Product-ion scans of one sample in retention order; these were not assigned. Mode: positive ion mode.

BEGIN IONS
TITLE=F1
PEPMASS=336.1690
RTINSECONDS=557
171.0421 100
143.0991 33
223.1181 23
318.1201 11
166.0791 11
189.1551 7
120.1330 6
END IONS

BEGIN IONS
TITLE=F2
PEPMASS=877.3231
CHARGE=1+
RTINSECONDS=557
849.3141 100
730.2881 29
850.3370 23
463.1891 16
387.1821 9
731.2580 6
640.2001 5
406.1750 5
END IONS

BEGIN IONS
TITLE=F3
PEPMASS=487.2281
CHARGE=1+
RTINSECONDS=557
341.1911 100
313.1891 41
242.1051 39
398.1651 25
469.1270 16
342.1490 11
313.9810 9
370.1731 8
317.1150 8
171.1261 7
END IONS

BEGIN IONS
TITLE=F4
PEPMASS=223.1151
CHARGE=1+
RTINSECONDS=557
167.0751 100
195.1101 23
206.0381 19
185.0620 18
167.9110 13
219.1420 7
196.0121 6
205.0760 5
206.9821 4
194.1501 4
END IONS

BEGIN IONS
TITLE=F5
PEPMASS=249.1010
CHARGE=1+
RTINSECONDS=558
221.1391 100
207.1230 64
193.1401 37
206.1060 30
203.1431 27
167.0520 19
222.0730 19
195.0621 18
203.9741 16
220.1010 14
END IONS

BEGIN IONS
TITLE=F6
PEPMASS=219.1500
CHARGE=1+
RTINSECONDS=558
191.1160 100
192.0301 15
148.0100 10
84.0060 6
163.0860 5
167.1001 4
END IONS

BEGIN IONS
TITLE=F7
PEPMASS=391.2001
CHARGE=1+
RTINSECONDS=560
343.1851 100
373.1571 15
344.1290 15
374.1341 4
END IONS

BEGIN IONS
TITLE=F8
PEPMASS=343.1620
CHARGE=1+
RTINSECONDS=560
297.1831 100
198.1001 38
298.1360 30
196.1371 22
244.1131 9
150.0901 7
171.1101 7
199.1031 6
143.0240 4
END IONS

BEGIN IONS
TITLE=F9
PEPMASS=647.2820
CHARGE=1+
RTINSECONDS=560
536.2631 100
439.1510 86
493.2001 81
629.2490 60
602.3030 42
630.2200 37
576.1190 33
537.2480 32
392.1711 26
590.2911 20
END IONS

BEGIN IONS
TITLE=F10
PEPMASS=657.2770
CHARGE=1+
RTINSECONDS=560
629.2950 100
560.2471 92
639.2900 67
439.1680 47
588.2051 37
630.2701 35
561.2460 31
640.2761 26
611.1940 26
491.1411 25
END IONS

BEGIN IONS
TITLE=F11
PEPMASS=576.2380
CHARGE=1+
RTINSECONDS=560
558.1921 100
479.1060 50
548.1981 43
559.1481 27
463.2191 14
461.1541 14
480.1701 14
549.1560 12
418.0760 9
228.1601 8
END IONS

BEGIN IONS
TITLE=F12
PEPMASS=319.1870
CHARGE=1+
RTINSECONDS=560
194.1011 100
235.0421 42
291.2040 34
209.1541 22
164.0931 17
263.1421 16
166.1711 12
195.0541 11
222.1000 10
181.1481 10
END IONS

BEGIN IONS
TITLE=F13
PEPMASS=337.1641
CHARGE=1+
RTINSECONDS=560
309.1701 100
319.0700 29
221.1821 22
289.1681 21
310.0361 11
307.2161 8
320.1230 7
290.0131 5
291.2061 5
308.1581 5
END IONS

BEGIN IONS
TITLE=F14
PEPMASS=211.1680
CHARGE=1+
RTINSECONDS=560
183.1921 100
70.0301 54
194.1771 24
155.0871 18
183.9710 17
166.0931 12
138.1550 9
195.1581 7
127.1281 5
206.0370 5
END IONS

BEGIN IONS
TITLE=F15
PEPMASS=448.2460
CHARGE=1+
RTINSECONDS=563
277.1021 100
420.2401 58
379.1261 26
363.1501 22
278.0901 21
351.1951 20
391.1841 18
334.2111 10
421.2451 10
402.2130 10
END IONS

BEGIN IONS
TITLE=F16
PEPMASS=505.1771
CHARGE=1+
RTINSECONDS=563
477.2100 100
487.1721 36
436.1511 30
408.1871 20
478.2531 19
432.2061 14
460.1571 13
406.1711 10
380.2021 9
488.2361 7
END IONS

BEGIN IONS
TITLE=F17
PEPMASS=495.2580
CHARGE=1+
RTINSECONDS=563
381.1590 100
477.2261 72
478.2421 40
382.0710 34
341.1131 27
420.2180 24
324.1931 12
380.3621 12
209.2041 12
249.0600 10
END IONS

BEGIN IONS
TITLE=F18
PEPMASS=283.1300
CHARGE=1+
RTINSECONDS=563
239.0701 100
235.0900 33
256.1290 24
240.1120 23
211.1191 22
247.0461 20
265.0681 19
254.1291 15
170.1111 12
223.1190 10
END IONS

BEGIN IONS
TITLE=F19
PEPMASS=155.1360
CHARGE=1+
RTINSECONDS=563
138.0511 100
70.0081 67
57.9691 63
137.0811 30
113.1250 17
110.0730 13
108.0850 12
97.0530 11
96.1230 7
127.0361 7
END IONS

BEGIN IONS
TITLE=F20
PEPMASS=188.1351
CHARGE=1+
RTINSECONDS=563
160.1431 100
110.0791 93
91.0941 78
171.0391 30
170.1011 23
96.0111 22
161.1141 10
97.0611 9
143.1201 7
91.9950 6
END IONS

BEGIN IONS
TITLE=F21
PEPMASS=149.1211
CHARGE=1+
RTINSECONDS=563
135.0581 100
134.0060 71
94.0470 9
132.1481 9
103.9580 6
118.9820 5
END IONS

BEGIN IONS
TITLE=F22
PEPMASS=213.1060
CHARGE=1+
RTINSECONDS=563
149.0821 100
149.9401 14
185.1231 12
184.0141 10
186.1011 9
171.0130 8
142.1391 4
END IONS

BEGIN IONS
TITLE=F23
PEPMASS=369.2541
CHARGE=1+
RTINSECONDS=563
341.2361 100
270.2080 50
342.1700 15
END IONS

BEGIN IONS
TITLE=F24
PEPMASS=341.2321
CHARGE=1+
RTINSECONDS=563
267.2101 100
239.2811 18
270.2260 12
268.1360 10
324.2331 9
313.1960 6
256.1590 5
242.1511 4
END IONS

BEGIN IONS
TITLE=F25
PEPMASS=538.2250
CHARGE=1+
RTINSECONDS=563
520.1760 100
521.1220 99
519.2711 57
510.2701 40
509.1580 28
423.0791 24
494.0970 24
502.2531 21
493.1990 20
394.0951 19
END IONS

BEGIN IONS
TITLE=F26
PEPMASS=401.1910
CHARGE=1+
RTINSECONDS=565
286.1151 100
287.0650 18
244.0891 14
304.1490 12
373.1620 7
258.1390 6
246.1761 5
END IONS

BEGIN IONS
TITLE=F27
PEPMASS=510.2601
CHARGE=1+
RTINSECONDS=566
396.2201 100
368.1760 26
397.1460 21
378.2350 13
492.2780 8
369.1451 6
226.1061 4
END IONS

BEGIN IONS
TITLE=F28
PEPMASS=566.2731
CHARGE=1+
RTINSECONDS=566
548.2621 100
538.3101 56
549.2430 33
467.2470 24
539.3260 23
453.2301 12
468.2161 11
521.1880 8
495.2421 7
396.1960 7
END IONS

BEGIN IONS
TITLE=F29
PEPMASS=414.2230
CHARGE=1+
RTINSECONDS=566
244.1520 100
339.1351 86
340.0530 20
169.0691 16
311.1031 14
301.2131 11
245.1171 10
396.1780 8
268.1671 6
END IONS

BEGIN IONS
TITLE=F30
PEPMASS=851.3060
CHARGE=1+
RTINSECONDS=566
833.3620 100
832.3420 65
834.2421 32
814.2151 27
815.3340 26
440.1690 21
708.3491 20
383.1890 20
776.3860 18
608.2311 18
END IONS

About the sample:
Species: Trichophyton erinacei
Mass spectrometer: Orbitrap Fusion
Study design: Culture broth extracts of the dermatophyte Trichophyton erinacei type strain were profiled by LC-MS and molecular networking to detect beta-lactam antibiotics. A pure penicillin G standard was run for comparison.
Run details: medium: Sabouraud dextrose broth; extract: HP-20 resin, acetone eluate; material: culture broth extract; strain: IMI 101051
Dataset: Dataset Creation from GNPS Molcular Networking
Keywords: Hedgehog, Trichophyton, Benzylpenicillin
